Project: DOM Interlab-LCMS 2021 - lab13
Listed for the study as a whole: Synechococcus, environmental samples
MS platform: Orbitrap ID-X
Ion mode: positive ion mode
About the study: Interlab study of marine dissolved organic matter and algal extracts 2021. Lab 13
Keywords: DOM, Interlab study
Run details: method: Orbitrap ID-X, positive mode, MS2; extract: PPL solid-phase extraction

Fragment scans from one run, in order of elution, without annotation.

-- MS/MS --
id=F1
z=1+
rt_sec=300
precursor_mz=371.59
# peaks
87.13 43
89.15 999
90.15 49
129.18 39
130.22 123
133.22 598
177.29 183
291.41 41
319.43 51
337.43 41
337.46 71
354.47 46
354.51 41
355.49 54
371.55 75
371.59 108

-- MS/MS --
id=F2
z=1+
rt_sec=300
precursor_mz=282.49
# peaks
127.16 5
173.54 17
190.27 16
204.30 10
208.34 11
222.33 18
222.37 12
236.44 103
238.42 11
250.36 31
264.38 14
264.42 14
264.46 75
282.41 31
282.45 106
282.49 999

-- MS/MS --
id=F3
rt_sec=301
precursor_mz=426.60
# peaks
173.54 405
331.41 189
331.45 239
345.44 242
345.48 367
359.47 246
373.50 490
377.46 122
391.49 449
391.53 703
392.53 280
408.54 328
409.52 369
409.56 737
410.55 252
426.56 416
426.60 514
426.63 999

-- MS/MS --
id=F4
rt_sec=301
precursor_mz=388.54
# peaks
87.13 41
89.15 999
133.22 737
177.29 237
221.36 45
265.43 20
283.46 44
327.53 48
371.60 636
372.60 43
388.64 31

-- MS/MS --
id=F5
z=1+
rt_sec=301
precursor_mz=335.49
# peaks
202.31 25
229.32 191
230.33 93
243.35 36
271.38 50
303.43 999
304.44 118
335.46 32
335.49 521
335.53 72

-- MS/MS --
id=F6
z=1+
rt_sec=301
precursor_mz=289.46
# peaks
84.13 152
86.18 470
116.19 258
144.21 334
158.24 89
159.22 58
172.30 29
176.27 999
177.27 20
229.38 33
248.40 29
289.41 65
289.44 112
289.46 131
289.48 23

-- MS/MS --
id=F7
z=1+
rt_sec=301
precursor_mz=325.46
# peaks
124.20 98
138.19 161
182.21 51
190.27 221
208.30 420
265.38 97
275.38 221
275.41 357
293.40 309
293.44 219
294.39 117
307.43 229
308.42 180
308.46 92
325.46 488
325.50 999
325.54 256

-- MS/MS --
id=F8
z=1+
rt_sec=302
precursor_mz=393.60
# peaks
173.54 28
316.43 19
333.48 23
343.47 17
361.46 19
361.50 50
375.49 15
375.53 51
376.48 15
376.51 40
376.55 21
377.51 22
393.52 47
393.56 256
393.60 999
393.63 51

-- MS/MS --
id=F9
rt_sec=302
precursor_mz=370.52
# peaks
89.15 999
133.22 607
145.19 105
169.22 340
173.54 245
177.29 173
252.37 185
296.41 185
307.42 164
317.42 189
317.45 165
335.44 252
335.48 181
352.49 217
353.47 180
370.52 405
370.55 528
370.59 402

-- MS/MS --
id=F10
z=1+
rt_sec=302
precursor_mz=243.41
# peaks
70.13 778
86.18 319
130.22 999
146.26 32
243.41 213

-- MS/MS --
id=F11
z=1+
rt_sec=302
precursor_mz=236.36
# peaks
107.19 44
120.20 999
121.18 55
124.20 44
149.24 35
163.24 47
173.54 69
177.23 21
177.27 64
177.28 222
178.26 40
180.28 470
191.30 50
205.30 50
205.31 60
205.34 79
219.32 44

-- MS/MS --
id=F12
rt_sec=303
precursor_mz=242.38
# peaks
70.13 205
86.18 56
88.13 129
95.18 91
122.22 999
130.22 162
136.21 76
150.24 72
168.27 67
178.16 24
182.26 153
182.30 653
196.36 212
242.36 239
242.38 554
242.39 122
242.41 378

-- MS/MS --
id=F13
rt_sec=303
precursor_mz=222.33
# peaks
106.17 41
112.08 29
119.17 42
120.20 98
121.18 38
135.18 30
162.25 74
162.29 125
176.32 128
190.27 151
190.31 225
204.30 59
204.34 467
208.30 485
222.30 69
222.33 457
222.37 999
222.41 133

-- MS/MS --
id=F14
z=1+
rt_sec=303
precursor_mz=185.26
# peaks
55.07 80
79.13 197
81.15 66
85.04 422
93.16 86
97.16 314
103.07 92
111.15 269
125.18 753
125.20 106
139.21 172
143.21 129
149.24 97
153.21 299
153.23 143
167.24 94
167.32 125
185.35 999

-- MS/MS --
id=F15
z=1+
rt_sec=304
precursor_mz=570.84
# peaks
83.13 71
124.20 391
128.23 54
130.22 64
156.26 96
173.54 212
173.55 106
174.28 999
175.29 75
188.31 163
243.41 92
275.43 81
503.62 74
535.71 68
536.72 53
553.73 59
570.78 115
570.84 154

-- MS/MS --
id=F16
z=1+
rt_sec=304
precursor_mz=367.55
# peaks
204.38 42
233.36 195
234.36 25
260.46 44
290.39 24
307.43 28
327.40 14
335.46 59
335.49 24
349.49 40
349.52 23
350.47 41
350.51 30
350.58 147
367.51 94
367.55 999
367.59 38

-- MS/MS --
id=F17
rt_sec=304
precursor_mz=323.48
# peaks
59.12 84
203.32 57
231.34 128
241.28 39
246.36 77
259.31 31
263.40 76
274.38 69
291.39 71
291.42 638
292.41 92
305.45 124
306.40 63
306.44 123
323.44 119
323.48 999
323.52 470
323.56 151

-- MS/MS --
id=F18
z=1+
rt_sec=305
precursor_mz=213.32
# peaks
55.07 21
71.12 230
81.11 29
91.14 520
93.16 119
95.14 369
97.16 49
99.14 999
105.17 49
107.19 67
117.19 53
131.22 180
135.21 226
149.24 265
159.24 57
177.27 539
195.29 281
213.32 78

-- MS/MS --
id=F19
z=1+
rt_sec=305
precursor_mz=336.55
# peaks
192.27 33
224.32 29
245.33 29
276.40 28
277.39 45
287.39 47
305.42 93
305.45 120
318.45 29
318.52 43
319.45 139
319.48 37
336.44 28
336.48 117
336.51 221
336.55 999

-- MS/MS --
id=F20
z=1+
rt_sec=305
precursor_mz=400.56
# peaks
245.36 237
259.35 251
291.41 249
301.41 235
305.40 307
319.43 518
333.43 304
337.46 330
347.46 470
347.49 460
351.42 155
365.45 203
365.49 999
365.52 938
383.51 798
384.51 244
400.56 249
400.61 568

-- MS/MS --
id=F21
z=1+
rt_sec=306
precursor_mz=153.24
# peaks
55.07 157
55.11 110
67.12 266
71.12 99
79.13 363
83.13 75
83.17 144
91.14 183
93.16 999
95.14 535
107.19 613
109.17 74
111.19 235
117.19 85
125.18 69
135.21 995
153.24 650

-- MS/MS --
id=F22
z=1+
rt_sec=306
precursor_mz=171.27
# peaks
55.07 130
55.11 163
67.12 150
71.12 76
79.13 297
83.13 88
83.17 302
91.14 117
93.16 849
95.14 437
107.19 616
111.19 355
117.19 79
125.22 75
135.21 999
153.24 893
171.27 55

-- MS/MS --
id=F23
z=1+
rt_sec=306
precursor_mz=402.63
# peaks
87.13 309
89.15 707
103.14 999
131.20 169
133.22 487
147.21 136
175.27 81
177.29 160
191.28 62
339.54 77
349.47 95
353.44 27
367.47 77
367.50 117
385.59 530
386.59 94
402.59 158
402.63 185

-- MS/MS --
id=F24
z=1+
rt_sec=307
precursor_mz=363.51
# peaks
182.26 39
213.31 116
214.32 77
287.42 999
288.43 137
303.43 45
313.43 31
319.48 36
331.46 430
332.46 57
345.49 43
346.47 28
363.48 32
363.52 650
363.55 347
363.59 101

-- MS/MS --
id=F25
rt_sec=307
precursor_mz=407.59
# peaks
86.18 42
129.23 75
172.30 40
333.55 81
349.53 143
367.51 39
375.49 84
375.53 73
376.52 62
389.52 69
389.56 121
390.55 73
391.54 63
407.49 38
407.55 286
407.59 999
407.63 279
407.66 442

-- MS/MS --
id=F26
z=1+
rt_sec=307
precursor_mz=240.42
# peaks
59.11 999
60.11 252
103.18 695
104.18 345
107.19 57
121.18 53
132.11 41
135.21 69
147.25 64
148.25 95
160.13 36
163.24 60
167.24 56
181.27 92
198.32 372
223.37 91
224.33 119
224.38 96

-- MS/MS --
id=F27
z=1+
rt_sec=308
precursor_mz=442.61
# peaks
329.43 309
343.46 268
347.42 151
347.46 298
361.49 513
375.48 252
379.51 402
389.51 558
389.55 289
393.51 300
407.50 227
407.54 999
407.57 301
408.54 325
425.57 900
426.56 261
442.61 833
442.64 500

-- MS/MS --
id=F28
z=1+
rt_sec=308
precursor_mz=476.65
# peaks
173.55 362
363.47 159
391.49 180
405.56 175
409.52 212
423.55 316
423.59 203
441.58 335
441.61 223
444.58 148
444.62 226
458.61 171
459.60 188
459.64 270
476.64 240
476.67 851
476.70 999
476.74 285

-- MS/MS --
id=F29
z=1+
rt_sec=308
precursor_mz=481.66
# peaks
168.23 235
383.53 235
387.49 281
429.58 325
433.55 358
447.54 218
447.58 803
447.61 587
448.57 267
450.60 323
450.63 249
451.58 494
464.62 237
464.66 338
465.61 999
465.65 651
466.60 375
466.64 284

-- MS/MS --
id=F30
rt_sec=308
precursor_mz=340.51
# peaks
88.13 557
95.18 109
139.18 91
175.29 198
203.31 263
220.31 101
262.37 104
266.40 96
280.43 157
305.44 143
308.42 176
322.45 123
322.57 136
340.48 208
340.51 981
340.55 999
340.60 156
